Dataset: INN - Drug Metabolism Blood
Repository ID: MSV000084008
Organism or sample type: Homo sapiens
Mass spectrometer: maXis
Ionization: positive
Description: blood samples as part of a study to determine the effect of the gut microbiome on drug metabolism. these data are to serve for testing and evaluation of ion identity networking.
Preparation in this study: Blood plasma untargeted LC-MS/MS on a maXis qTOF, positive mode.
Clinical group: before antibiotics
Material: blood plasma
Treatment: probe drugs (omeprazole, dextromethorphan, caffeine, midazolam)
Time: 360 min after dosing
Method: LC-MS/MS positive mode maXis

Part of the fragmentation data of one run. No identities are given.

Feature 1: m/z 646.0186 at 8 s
120.988 3
282.885 5
330.934 3
342.728 4
342.844 2
374.935 3
466.824 3
467.751 4
496.877 3
567.035 3
582.705 4
605.787 3
643.298 4
643.784 2
644.014 100
646.014 14

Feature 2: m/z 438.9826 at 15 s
80.948 17
82.947 4
96.922 2
112.891 7
122.931 3
140.901 3
191.039 3
193.001 2
196.865 6
206.895 7
249.928 2
254.716 3
254.825 4
256.746 2
256.798 2
256.820 4
260.991 2
261.040 2
262.916 3
264.966 2
275.955 4
293.020 3
307.000 3
323.105 2
325.148 3
361.042 2
376.765 2
381.022 13
381.174 2
382.007 3
383.031 3
397.001 4
402.941 4
403.008 100
404.007 15
405.010 3

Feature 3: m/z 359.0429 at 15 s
96.870 1
96.922 4
112.898 2
162.050 1
174.015 1
176.005 1
177.023 1
178.008 1
178.992 1
179.961 1
180.004 1
180.902 1
187.008 1
187.078 1
199.990 4
204.023 7
226.009 2
228.021 1
234.973 1
239.106 1
240.306 1
242.028 1
243.029 2
246.019 1
255.033 2
257.049 3
269.046 19
270.046 1
287.060 2
301.035 6
302.037 1
315.052 4
323.026 1
324.050 1
353.291 1
359.043 100

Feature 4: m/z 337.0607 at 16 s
132.002 5
133.007 1
138.051 4
146.017 3
160.033 2
162.051 2
164.928 1
165.986 1
175.044 1
176.033 1
178.009 2
182.037 1
189.061 1
190.009 2
191.076 1
203.075 7
203.953 1
204.024 11
205.027 2
217.053 1
219.035 1
221.054 1
221.089 2
233.047 4
235.060 1
247.062 2
261.043 1
265.060 1
275.055 1
279.054 10
280.056 1
293.070 2
312.745 1
315.880 1
335.062 1
337.061 100

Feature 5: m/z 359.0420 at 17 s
160.032 2
177.061 2
180.909 2
191.041 1
191.077 1
192.959 1
196.948 1
199.990 4
204.021 4
227.011 1
241.010 1
255.026 3
256.027 1
257.049 1
260.997 1
261.069 1
266.042 2
267.060 1
269.046 17
271.063 1
272.055 1
283.031 1
286.927 1
288.066 1
289.067 1
299.010 2
301.034 11
313.900 2
315.044 2
315.074 1
316.051 1
326.079 1
339.035 1
340.393 1
341.031 5
359.042 100

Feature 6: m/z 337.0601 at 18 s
132.002 4
134.023 1
138.051 4
146.017 3
160.037 1
175.047 2
176.027 1
176.052 1
177.063 1
178.006 4
182.896 1
203.043 1
203.074 5
204.022 12
205.026 3
217.051 2
217.139 1
221.051 1
221.086 1
231.067 1
233.053 4
234.899 1
247.061 2
249.081 1
261.050 1
265.064 1
278.053 1
279.052 12
280.058 1
290.965 1
293.067 1
303.105 1
317.048 1
317.105 1
318.876 1
337.061 100

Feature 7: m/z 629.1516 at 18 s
279.053 4
315.078 13
337.060 100
338.063 11
629.153 6

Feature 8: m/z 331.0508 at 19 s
121.007 3
138.021 2
161.048 5
168.998 2
170.058 2
170.081 3
171.990 3
179.041 3
180.020 2
181.985 2
182.032 2
182.898 2
203.049 5
204.063 3
214.009 3
216.018 1
217.080 2
225.053 17
231.065 2
235.052 2
243.061 14
244.061 7
251.032 2
261.037 3
261.078 4
269.035 4
269.930 2
279.085 2
284.839 3
287.054 8
305.065 26
328.876 1
329.063 2
331.051 100

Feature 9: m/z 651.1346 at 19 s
203.050 2
315.078 100
316.080 15
337.058 4
359.042 77
360.043 9
403.014 3
651.135 31

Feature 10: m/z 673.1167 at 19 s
132.059 2
135.009 3
151.056 2
156.078 3
199.988 2
203.052 3
315.010 3
315.077 44
316.080 11
317.090 3
333.054 2
337.059 68
338.066 8
359.041 9
377.012 4
378.017 3
381.023 43
382.028 8
383.023 3
396.985 3
403.000 2
418.972 4
454.951 6
455.952 2
457.952 3
460.962 3
490.930 3
492.088 2
494.973 5
503.813 2
520.916 2
568.063 2
636.836 3
670.109 3
671.126 3
673.117 100

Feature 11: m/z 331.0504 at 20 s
116.072 2
118.989 3
132.000 1
150.975 6
154.048 3
163.050 3
172.026 3
181.065 3
183.043 2
188.024 3
198.005 2
199.064 3
200.026 2
200.077 2
207.042 2
217.080 2
222.797 4
223.117 4
225.058 6
226.056 2
227.026 3
241.051 2
243.058 4
251.032 2
268.887 3
269.044 5
276.047 3
280.081 3
286.987 2
287.050 18
296.925 1
303.811 1
305.060 11
331.052 100

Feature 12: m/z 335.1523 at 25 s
143.032 16
154.053 17
154.078 39
165.053 19
173.034 16
189.060 21
192.041 15
202.214 16
203.050 100
204.026 17
204.059 84
208.018 29
214.048 20
220.053 12
221.083 21
235.070 13
247.064 33
317.059 36
319.153 18
333.201 9

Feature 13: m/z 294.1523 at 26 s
132.063 23
134.043 2
160.059 100
161.062 8
230.136 2
247.090 4
258.132 2
276.140 14
277.148 2

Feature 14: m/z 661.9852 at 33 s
114.892 7
299.009 11
315.086 12
316.090 14
330.140 5
354.090 17
358.994 9
360.042 8
366.895 11
367.897 9
368.988 11
400.886 7
412.061 8
416.864 8
477.883 8
480.062 6
538.937 6
539.918 6
543.890 10
598.720 8
619.777 7
622.019 10
626.001 6
659.991 100
661.988 13

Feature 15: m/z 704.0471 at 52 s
80.946 7
84.082 7
489.113 4
555.961 5
565.853 4
583.024 4
638.119 4
643.883 7
644.009 100
644.809 7
645.013 22
648.655 5
667.196 6

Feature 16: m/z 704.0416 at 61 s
144.057 7
157.075 8
324.911 4
415.889 5
458.965 5
568.796 6
570.814 7
603.019 8
641.908 6
644.012 100
645.015 24
646.029 6

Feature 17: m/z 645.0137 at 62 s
83.021 19
189.012 55
228.232 41
433.864 23
436.816 28
486.899 43
508.925 23
543.945 39
547.050 20
569.957 38
584.834 30
603.919 31
624.463 28
633.594 31
637.999 28
645.017 100

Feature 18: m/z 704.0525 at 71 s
204.054 6
294.254 10
332.973 6
372.879 5
387.908 5
398.921 5
435.057 4
440.890 7
444.841 5
451.321 6
472.858 5
598.641 3
642.956 5
643.952 3
644.010 100
645.003 22
646.028 3
665.950 3

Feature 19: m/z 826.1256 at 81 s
124.045 4
188.068 33
205.096 31
205.131 4
249.066 15
395.936 3
413.968 5
448.951 4
457.988 6
475.133 3
525.049 4
539.992 4
546.810 4
558.024 5
559.015 3
593.106 4
595.066 3
605.080 4
606.126 4
621.960 5
622.033 100
623.020 7
624.055 6
631.778 5
635.066 4
644.018 6
649.861 2
656.762 4
689.930 6
702.509 3
733.874 4
738.924 3
816.875 2

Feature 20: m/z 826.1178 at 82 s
90.978 4
160.093 3
167.967 5
175.028 4
188.069 21
189.071 6
203.052 6
205.052 4
205.066 5
205.094 30
206.087 4
206.102 6
263.910 4
326.999 5
332.929 3
344.913 6
461.006 5
475.994 4
494.952 2
540.008 6
553.153 3
602.034 5
621.943 3
622.027 100
623.034 25
624.062 4
644.005 9
680.745 3
691.340 3
720.086 4
732.044 3
733.816 4
752.476 4

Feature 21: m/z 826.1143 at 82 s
146.060 6
159.086 4
188.068 14
203.053 5
205.066 5
205.096 34
249.075 3
309.956 3
331.950 3
372.998 2
394.947 3
396.943 4
468.905 3
469.746 2
476.988 4
514.942 3
537.078 3
539.984 4
542.669 5
622.025 100
623.030 7
624.030 4
643.924 4
644.005 7
644.858 3
645.007 3
678.885 3
701.457 4
716.935 2
718.149 3
726.115 3
735.145 3
737.679 3
747.010 2
751.116 3
823.935 3

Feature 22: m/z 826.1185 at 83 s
146.057 4
159.092 5
164.930 4
188.071 21
204.852 3
205.097 36
269.994 2
372.044 4
418.911 3
544.070 3
555.857 4
558.001 3
621.346 5
621.906 3
621.949 4
622.033 100
622.167 3
623.021 8
623.077 5
624.027 3
634.866 3
644.027 2
700.014 2
708.219 3
709.128 3
711.179 3
713.036 4
715.099 3
723.065 2
752.809 2
764.107 3
764.868 3
770.895 3
780.340 3
791.073 4
814.754 3

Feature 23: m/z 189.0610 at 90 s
117.065 3
118.064 35
143.073 4
144.078 31
145.081 9
146.059 100
147.064 14
160.075 3
170.057 13

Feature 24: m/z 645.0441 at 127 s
158.963 41
190.050 56
297.023 70
318.765 81
445.801 56
448.851 37
471.032 44
490.041 52
492.856 30
501.861 63
522.833 39
584.709 37
598.230 39
599.813 61
610.030 50
639.232 33
642.621 100

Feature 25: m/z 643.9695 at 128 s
112.034 38
260.972 100
355.891 50
378.210 43
490.824 57
517.978 57

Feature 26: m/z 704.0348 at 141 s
80.948 12
327.926 11
338.884 8
393.931 5
411.924 10
454.992 8
472.713 6
497.953 10
502.937 6
538.915 5
554.804 6
557.200 6
643.950 14
644.010 100
644.989 23
646.017 9
648.612 10
658.733 8

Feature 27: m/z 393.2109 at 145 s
163.056 8
212.966 8
254.817 10
278.182 7
294.986 6
307.065 6
312.993 8
313.080 10
318.923 6
324.980 5
336.731 6
347.170 8
349.012 15
360.990 9
386.891 9
388.874 5
391.189 7
393.206 100

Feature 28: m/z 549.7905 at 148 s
110.055 8
110.071 18
111.073 4
157.112 5
158.090 5
160.091 4
170.055 7
198.850 5
199.071 6
216.095 6
217.079 6
220.929 5
225.109 4
270.122 4
271.022 7
285.143 7
288.141 6
289.010 4
296.148 11
297.149 6
314.987 4
324.147 18
339.137 7
374.983 4
385.246 4
440.985 6
445.470 6
482.256 9
489.013 5
490.164 7
492.974 7
493.992 6
506.860 4
522.101 7
546.507 6
549.786 100

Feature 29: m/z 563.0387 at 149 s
185.135 4
285.151 4
293.014 100
294.012 5
295.016 12
302.112 11
314.995 13
371.170 4
376.035 10
387.832 7
401.121 7
479.129 6
492.434 7
504.921 4
560.773 8

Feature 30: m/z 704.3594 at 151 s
120.043 6
141.106 6
186.074 19
193.100 7
197.127 9
201.120 7
229.133 6
274.094 9
294.119 6
294.962 6
303.245 5
309.933 10
325.174 12
348.950 6
350.862 6
352.862 5
372.988 8
408.917 8
425.222 5
442.936 7
446.846 6
495.805 10
503.563 8
534.844 9
588.243 5
602.801 8
607.668 6
610.867 6
622.026 6
623.852 5
628.676 9
644.013 100
644.075 8
644.863 8
645.016 25
678.205 7

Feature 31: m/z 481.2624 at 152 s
80.930 7
210.923 10
226.951 8
268.924 14
269.988 12
307.111 11
308.770 8
309.009 10
353.159 12
360.888 14
362.142 12
363.074 15
379.989 6
395.019 10
425.922 9
431.114 8
437.986 7
438.149 8
438.766 6
438.991 10
467.119 7
481.266 100

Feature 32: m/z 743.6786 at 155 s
102.058 15
195.038 14
268.125 21
269.132 16
341.111 12
343.203 13
344.222 13
399.983 13
491.126 16
497.186 13
537.719 13
566.219 20
578.258 16
610.792 12
611.290 12
636.444 19
639.732 13
643.280 16
643.953 15
644.015 18
650.929 18
668.931 12
680.870 17
682.357 14
685.309 15
712.783 13
734.506 12
735.379 16
735.857 13
737.343 14
737.670 18
738.007 12
738.342 36
738.682 22
740.300 18
743.680 100

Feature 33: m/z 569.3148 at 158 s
181.020 11
302.993 9
321.151 11
322.889 9
327.910 6
329.009 10
336.948 12
367.970 8
379.238 8
389.833 7
404.853 11
407.094 9
428.889 9
440.994 8
443.178 11
444.955 7
445.875 5
447.931 6
475.930 6
497.112 8
507.197 5
508.045 6
526.964 6
563.744 17
566.871 5
567.159 8
567.251 8
567.774 7
569.312 100

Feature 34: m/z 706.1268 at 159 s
201.129 9
226.114 4
300.133 4
344.139 4
412.196 3
412.951 3
418.828 3
441.755 5
448.001 3
455.952 5
497.205 3
514.561 5
519.789 6
529.071 4
564.002 3
588.003 15
590.355 4
591.983 6
602.012 4
643.602 5
643.917 3
644.007 100
644.240 3
645.009 12
664.333 3
703.893 11
703.990 3

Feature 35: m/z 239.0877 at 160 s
120.080 13
166.081 4
192.106 6
220.135 3
227.999 5
239.088 100

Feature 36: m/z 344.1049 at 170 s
125.109 12
151.098 11
179.006 6
198.058 19
206.009 11
240.016 5
271.316 6
287.026 5
287.067 16
296.107 5
325.215 8
328.211 17
342.012 15
344.108 100

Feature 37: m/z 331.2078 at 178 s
132.985 7
134.014 14
151.088 7
161.129 12
164.033 8
182.060 8
194.992 9
211.122 10
232.125 15
232.997 8
246.943 6
255.109 6
266.925 6
269.028 9
269.128 12
277.898 5
282.110 12
283.104 23
289.003 9
289.089 5
291.120 10
295.085 4
301.118 14
305.060 9
305.990 9
312.093 5
329.098 8
329.121 6
331.208 100

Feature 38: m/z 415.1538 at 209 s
142.937 100
144.928 4
144.944 5
158.078 7
160.947 6
183.064 5
243.204 6
256.210 5
292.907 5
305.134 5
308.992 7
353.096 4
371.973 6
384.927 6
391.067 8
400.205 10
415.153 38

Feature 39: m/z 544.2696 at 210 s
99.988 7
221.118 7
234.831 10
242.957 7
251.006 6
261.021 8
262.956 9
296.196 12
303.060 9
340.076 8
346.878 7
349.190 7
355.184 8
356.855 8
377.032 6
390.108 7
390.968 10
398.946 5
415.025 8
415.151 6
421.015 11
425.097 6
443.125 8
456.061 8
458.814 11
467.103 9
541.254 10
542.243 8
544.271 100

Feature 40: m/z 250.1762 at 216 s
123.040 6
175.050 5
177.075 8
190.044 4
250.177 100
